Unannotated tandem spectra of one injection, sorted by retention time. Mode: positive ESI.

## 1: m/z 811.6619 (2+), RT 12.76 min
184.073=100
146.982=31
86.096=18
628.532=10
606.553=5
125.000=4
752.526=4

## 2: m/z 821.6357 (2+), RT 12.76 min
146.982=100
184.073=99
86.096=40
638.567=38
616.585=18
762.557=10
57.070=6
185.076=5
821.630=5
95.085=5
125.000=4
71.085=4
85.101=4
83.085=4

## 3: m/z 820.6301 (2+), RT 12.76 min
184.073=100
146.982=61
86.096=28
637.565=22
615.584=10
761.550=6
125.000=4
185.077=3
81.070=3
83.086=3
820.629=3
57.070=3
71.073=3
71.086=2

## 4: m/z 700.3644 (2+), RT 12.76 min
57.070=100
71.085=75
342.003=67
85.101=55
83.085=53
464.365=51
81.070=50
105.070=48
479.261=47
95.085=46
722.091=44
385.324=43
514.293=42
93.575=41

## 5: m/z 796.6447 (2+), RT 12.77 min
184.073=100
86.096=8
185.077=4
124.999=3
655.565=3

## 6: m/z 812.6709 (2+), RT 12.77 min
184.073=100
146.981=21
86.096=13
185.077=8
629.537=8
125.000=5
607.556=3

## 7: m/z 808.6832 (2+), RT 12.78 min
184.073=100
185.077=13
86.096=9
125.000=4
146.981=4

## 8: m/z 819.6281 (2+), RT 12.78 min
184.073=100
146.982=78
86.096=32
636.560=27
614.579=9
760.547=7
164.008=5
185.076=5
120.966=4
57.070=4
125.000=4
67.054=3
81.070=3
83.085=3

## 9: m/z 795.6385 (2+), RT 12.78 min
184.073=100
185.077=8
86.096=7
124.999=3
186.077=3

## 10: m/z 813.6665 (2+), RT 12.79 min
184.073=100
146.981=68
86.096=29
630.541=24
608.559=12
185.077=8
754.531=7
95.085=6
81.070=4
57.070=4
125.000=4
83.085=3
60.081=3
109.101=3

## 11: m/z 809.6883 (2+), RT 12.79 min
184.073=100
86.096=10
185.076=5
146.981=4
125.000=3

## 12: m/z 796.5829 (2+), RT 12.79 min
184.073=100
86.096=7
185.077=4
655.565=4
125.000=3

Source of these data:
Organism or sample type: Homo sapiens
Acquired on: Thermo Q Exactive Orbitrap
Preparation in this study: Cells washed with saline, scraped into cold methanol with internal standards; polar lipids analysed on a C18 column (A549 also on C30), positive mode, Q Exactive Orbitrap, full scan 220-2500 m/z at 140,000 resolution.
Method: reversed phase C18, positive mode
Strain: A549
Time: 24 hours
Material: lung cancer cells
Genotype: wild type
Data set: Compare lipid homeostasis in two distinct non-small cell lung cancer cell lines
